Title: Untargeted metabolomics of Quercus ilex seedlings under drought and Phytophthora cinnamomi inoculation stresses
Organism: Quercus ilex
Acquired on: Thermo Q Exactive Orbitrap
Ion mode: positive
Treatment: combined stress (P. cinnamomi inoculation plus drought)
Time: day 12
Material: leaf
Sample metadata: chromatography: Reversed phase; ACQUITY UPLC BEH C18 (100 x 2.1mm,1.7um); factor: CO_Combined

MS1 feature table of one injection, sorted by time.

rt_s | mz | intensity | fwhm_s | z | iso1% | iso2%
342 | 254.0674 | 1.4e6 | 3 | 2 | 28 | -
342 | 447.2216 | 5.0e6 | 3 | 1 | 24 | -
342 | 505.2247 | 2.0e6 | 4 | 1 | 26 | -
342 | 465.2322 | 5.7e6 | 3 | 1 | 22 | -
342 | 482.2587 | 5.3e6 | 3 | 1 | 26 | -
342 | 252.0931 | 2.1e6 | 3 | 2 | 24 | -
342 | 371.1482 | 1.4e6 | 3 | 1 | 25 | -
343 | 169.1220 | 1.3e7 | 3 | 1 | 11 | -
343 | 153.1271 | 3.3e6 | 14 | 1 | 12 | -
343 | 187.1325 | 1.7e6 | 3 | - | - | -
343 | 375.1431 | 7.5e6 | 4 | 1 | 24 | -
343 | 211.0961 | 3.4e6 | 7 | 1 | 12 | -
343 | 366.2116 | 3.1e6 | 3 | 1 | 17 | -
343 | 331.1745 | 1.8e6 | 4 | 1 | 20 | -
343 | 347.1483 | 8.0e6 | 4 | 1 | 22 | -
343 | 477.1933 | 8.0e6 | 3 | 1 | 22 | -
343 | 371.1670 | 7.5e6 | 3 | 1 | 18 | -
343 | 345.1326 | 7.4e6 | 4 | 1 | 20 | -
343 | 595.2138 | 7.2e6 | 4 | 1 | 35 | 7
343 | 461.1773 | 5.7e6 | 2 | 1 | 26 | -
343 | 465.1723 | 5.2e6 | 3 | 1 | 24 | -
343 | 127.1115 | 2.1e6 | 3 | - | - | -
344 | 569.2793 | 3.7e6 | 4 | 1 | 28 | -
344 | 411.1983 | 3.0e6 | 3 | 1 | 20 | -
344 | 631.1282 | 2.0e6 | 3 | 1 | 32 | -
344 | 451.1566 | 1.6e6 | 4 | 1 | 21 | -
344 | 591.2613 | 1.2e7 | 4 | 1 | 26 | 6
344 | 445.1825 | 2.0e6 | 3 | 1 | 22 | -
344 | 289.1641 | 1.6e6 | 4 | - | - | -
344 | 353.1565 | 2.4e6 | 3 | 1 | 21 | -
345 | 371.2057 | 3.5e6 | 3 | 1 | 19 | -
345 | 457.0732 | 3.5e6 | 3 | 1 | 23 | -
345 | 503.2476 | 1.5e6 | 3 | 1 | 25 | -
345 | 328.2589 | 1.1e7 | 3 | 1 | 20 | -
345 | 601.1177 | 1.0e7 | 3 | 1 | 29 | 8
345 | 433.2060 | 7.9e6 | 4 | 1 | 22 | -
345 | 303.0493 | 4.7e6 | 3 | 1 | 16 | -
345 | 329.1588 | 3.9e6 | 10 | 1 | 19 | 13
345 | 397.1849 | 2.6e6 | 3 | 1 | 22 | -
345 | 245.0854 | 2.4e6 | 3 | 2 | 19 | -
345 | 623.0995 | 2.1e6 | 3 | 1 | 33 | -
345 | 468.2431 | 6.8e6 | 3 | 1 | 21 | -
345 | 415.1954 | 4.6e6 | 3 | 1 | 25 | -
346 | 360.2550 | 6.1e6 | 3 | 2 | 39 | -
346 | 697.5210 | 4.7e6 | 3 | 1 | 43 | 9
346 | 423.2004 | 1.9e6 | 3 | 1 | 23 | -
347 | 577.2245 | 3.1e6 | 3 | 1 | 30 | -
347 | 131.0489 | 2.9e6 | 6 | 1 | 9 | -
347 | 431.1669 | 2.4e6 | 3 | 1 | 27 | -
347 | 449.1410 | 2.0e6 | 3 | 1 | 25 | -
347 | 391.1743 | 1.7e6 | 4 | 1 | 23 | -
347 | 207.1014 | 1.4e6 | 4 | - | - | -
347 | 350.2171 | 1.4e6 | 4 | - | - | -
347 | 355.1721 | 1.0e7 | 4 | 1 | 16 | -
347 | 193.1584 | 2.3e6 | 3 | 1 | 13 | -
347 | 621.2718 | 2.0e6 | 3 | 1 | 35 | -
347 | 389.1588 | 1.8e6 | 4 | 1 | 22 | -
348 | 627.2401 | 1.1e7 | 3 | 1 | 35 | 7
348 | 561.1568 | 1.8e6 | 3 | 1 | 31 | -
348 | 191.1037 | 1.5e6 | 4 | - | - | -
348 | 429.1724 | 3.6e6 | 3 | 1 | 20 | -
348 | 503.2088 | 3.8e6 | 5 | 1 | 24 | -
348 | 475.2153 | 2.3e6 | 3 | 1 | 25 | -
349 | 196.0026 | 6.3e6 | 63 | - | - | -
349 | 343.1354 | 2.2e6 | 3 | 1 | 17 | -
350 | 444.2220 | 8.7e6 | 3 | 1 | 22 | 4
350 | 427.1954 | 7.5e6 | 3 | 1 | 22 | -
350 | 401.2866 | 4.6e6 | 3 | 1 | 19 | -
350 | 137.1322 | 3.4e6 | 4 | 1 | 12 | -
350 | 245.1015 | 2.7e6 | 3 | 1 | 14 | -
350 | 123.0801 | 2.6e6 | 6 | - | - | -
350 | 472.2532 | 2.5e6 | 2 | 1 | 25 | -
350 | 404.2272 | 1.9e6 | 4 | 1 | 18 | -
350 | 427.1569 | 1.7e6 | 3 | 1 | 22 | 34
350 | 465.1514 | 1.5e6 | 3 | 1 | 24 | -
350 | 155.1427 | 1.4e6 | 3 | - | - | -
350 | 379.3047 | 1.4e6 | 3 | - | - | -
350 | 233.0747 | 1.4e6 | 2 | - | - | -
351 | 415.1955 | 5.1e6 | 4 | 1 | 23 | -
351 | 474.2018 | 4.5e6 | 3 | 1 | 15 | -
351 | 579.2191 | 4.4e6 | 2 | 1 | 34 | 8
351 | 593.1642 | 3.2e6 | 3 | 1 | 32 | -
351 | 397.1849 | 2.6e6 | 4 | 1 | 24 | -
351 | 245.0854 | 2.2e6 | 3 | 2 | 25 | -
351 | 437.1223 | 1.8e6 | 3 | 1 | 26 | -
351 | 387.2006 | 1.8e6 | 3 | 1 | 26 | -
351 | 349.1486 | 1.5e6 | 3 | - | - | -
351 | 447.1465 | 1.2e7 | 3 | 1 | 18 | 5
351 | 409.1827 | 9.1e6 | 4 | 1 | 22 | -
351 | 468.2431 | 4.6e6 | 3 | 1 | 24 | -
351 | 442.1910 | 3.9e6 | 3 | - | - | -
351 | 547.2350 | 3.2e6 | 3 | 1 | 25 | -
351 | 145.0856 | 3.0e6 | 3 | - | - | -
351 | 335.1330 | 2.8e6 | 3 | 1 | 14 | -
351 | 413.1778 | 1.6e6 | 3 | 1 | 21 | -
351 | 492.2066 | 1.4e6 | 3 | - | - | -
351 | 191.1427 | 1.3e7 | 3 | 1 | 15 | -
351 | 133.1009 | 6.2e6 | 3 | 1 | 10 | -
351 | 406.2428 | 4.0e6 | 3 | 1 | 22 | -
351 | 249.1117 | 3.9e6 | 3 | 1 | 15 | -
351 | 173.1321 | 3.6e6 | 3 | 1 | 14 | -
351 | 434.2741 | 1.6e6 | 2 | - | - | -
352 | 185.1144 | 8.5e6 | 3 | 1 | 9 | -
352 | 471.1828 | 3.5e6 | 5 | 1 | 18 | -
352 | 163.1325 | 3.0e6 | 3 | - | - | -
352 | 238.1409 | 1.8e6 | 2 | - | - | -
352 | 147.1165 | 1.7e6 | 3 | - | - | -
352 | 216.1590 | 5.2e6 | 3 | 1 | 14 | -
352 | 471.0889 | 2.9e6 | 3 | 1 | 21 | -
352 | 493.1671 | 1.5e6 | 3 | 1 | 27 | -
352 | 114.0911 | 2.0e6 | 3 | - | - | -
353 | 449.1071 | 6.3e6 | 3 | 1 | 20 | 4
353 | 591.2612 | 1.2e7 | 4 | 1 | 27 | 6
353 | 586.3058 | 2.1e6 | 4 | 1 | 28 | -
353 | 287.0544 | 1.7e6 | 3 | 1 | 19 | -
353 | 631.1282 | 8.9e6 | 3 | 1 | 32 | 8
353 | 169.1220 | 6.9e6 | 3 | 1 | 10 | -
353 | 569.2795 | 6.9e6 | 3 | 1 | 26 | 7
353 | 302.6904 | 6.1e6 | 3 | 2 | 30 | -
353 | 611.4844 | 4.8e6 | 3 | 1 | 31 | 7
353 | 583.4533 | 3.4e6 | 3 | 1 | 33 | -
353 | 653.1101 | 2.2e6 | 3 | 1 | 38 | -
353 | 304.1169 | 2.0e6 | 3 | - | - | -
353 | 294.7082 | 1.9e6 | 3 | 2 | 26 | -
353 | 331.1745 | 1.7e6 | 5 | 1 | 23 | -
354 | 151.1114 | 5.7e6 | 7 | 1 | 12 | -
354 | 435.2218 | 3.6e6 | 3 | 1 | 23 | -
354 | 474.2326 | 2.2e6 | 3 | 1 | 30 | -
354 | 209.1145 | 1.2e7 | 3 | 1 | 11 | -
354 | 211.0961 | 1.8e6 | 5 | 1 | 14 | -
354 | 219.1012 | 3.7e6 | 4 | 1 | 16 | -
354 | 163.1114 | 1.9e6 | 4 | - | - | -
354 | 453.1724 | 1.6e6 | 3 | 1 | 24 | -
354 | 539.2687 | 1.4e6 | 3 | 1 | 28 | -
355 | 479.1879 | 7.2e6 | 3 | 1 | 26 | 4
355 | 561.2508 | 4.3e6 | 3 | 1 | 30 | -
355 | 233.1168 | 2.3e6 | 3 | 1 | 16 | -
355 | 461.8559 | 2.0e6 | 2 | 2 | 51 | -
355 | 283.1536 | 1.7e6 | 3 | - | - | -
355 | 193.1584 | 4.4e6 | 5 | 1 | 14 | -
355 | 239.1248 | 1.8e6 | 4 | - | - | -
355 | 172.9782 | 1.7e6 | 43 | - | - | -
355 | 472.8469 | 1.6e6 | 2 | 2 | 51 | -
356 | 275.0909 | 9.9e6 | 3 | 1 | 15 | -
356 | 449.0705 | 4.9e6 | 3 | 1 | 23 | 5
356 | 525.2296 | 4.0e6 | 3 | 1 | 27 | -
356 | 503.2477 | 3.8e6 | 3 | 1 | 29 | -
356 | 489.2297 | 3.4e6 | 4 | - | - | -
356 | 251.1612 | 2.3e6 | 5 | 1 | 14 | -
356 | 459.1253 | 2.1e6 | 3 | 1 | 28 | -
356 | 471.0524 | 1.4e6 | 3 | 1 | 20 | -
356 | 181.0379 | 1.4e6 | 43 | - | - | -
356 | 321.1303 | 8.9e6 | 3 | 1 | 16 | -
356 | 627.2401 | 5.4e6 | 3 | 1 | 38 | 9
356 | 207.1016 | 2.5e6 | 3 | 1 | 14 | -
356 | 485.1984 | 1.9e6 | 7 | 1 | 24 | -
356 | 355.1720 | 4.3e6 | 4 | 1 | 18 | -
356 | 299.1484 | 3.5e6 | 3 | 1 | 17 | -
357 | 413.1774 | 3.9e6 | 3 | 1 | 21 | 24
357 | 165.0754 | 2.0e6 | 4 | - | - | -
357 | 379.3047 | 1.5e6 | 3 | 1 | 20 | -
357 | 401.2866 | 4.3e6 | 3 | 1 | 21 | -
357 | 451.1566 | 4.1e6 | 3 | 1 | 22 | -
357 | 135.0801 | 2.2e6 | 4 | - | - | -
357 | 531.2402 | 1.4e6 | 3 | - | - | -
357 | 447.1828 | 1.2e7 | 3 | 1 | 21 | -
357 | 427.1566 | 1.5e6 | 3 | 1 | 20 | -
358 | 135.1165 | 9.5e6 | 3 | 1 | 11 | -
358 | 345.1326 | 7.5e6 | 3 | 1 | 19 | -
358 | 399.2709 | 7.1e6 | 3 | 1 | 22 | -
358 | 107.0853 | 4.1e6 | 3 | 1 | 10 | -
358 | 193.1193 | 1.8e6 | 3 | - | - | -
358 | 95.0853 | 1.7e6 | 3 | - | - | -
358 | 162.9911 | 1.6e6 | 63 | - | - | -
358 | 508.2144 | 1.5e6 | 3 | 1 | 27 | -
358 | 595.2137 | 9.0e6 | 3 | 1 | 36 | 8
358 | 416.2633 | 8.0e6 | 3 | 1 | 23 | 4
358 | 347.1483 | 7.8e6 | 3 | 1 | 23 | -
358 | 375.1431 | 6.4e6 | 3 | 1 | 23 | -
358 | 763.3861 | 3.9e6 | 2 | 1 | 44 | 12
358 | 165.1270 | 3.3e6 | 3 | 1 | 13 | -
358 | 741.4044 | 2.3e6 | 2 | 1 | 35 | -
358 | 409.1614 | 1.6e6 | 2 | - | - | -
358 | 269.1718 | 1.4e6 | 3 | - | - | -
358 | 390.1792 | 1.4e6 | 2 | 2 | 46 | -
358 | 507.1124 | 2.5e6 | 3 | 1 | 26 | -
358 | 149.1322 | 2.1e6 | 3 | - | - | -
358 | 205.1431 | 1.8e6 | 3 | - | - | -
358 | 385.1622 | 1.7e6 | 3 | 1 | 27 | -
358 | 417.2111 | 1.7e6 | 8 | 1 | 24 | -
359 | 337.2090 | 1.8e6 | 3 | 1 | 26 | -
359 | 137.0958 | 8.0e6 | 3 | 1 | 10 | -
359 | 451.1929 | 3.8e6 | 3 | 1 | 25 | -
359 | 83.0853 | 1.5e6 | 68 | - | - | -
359 | 476.2116 | 5.3e6 | 3 | - | - | -
359 | 221.1168 | 2.3e6 | 3 | - | - | -
359 | 452.2480 | 2.2e6 | 4 | 1 | 26 | -
359 | 147.1165 | 1.8e6 | 3 | - | - | -
359 | 343.1533 | 1.7e6 | 3 | 1 | 27 | -
359 | 429.2108 | 1.7e6 | 3 | 1 | 24 | -
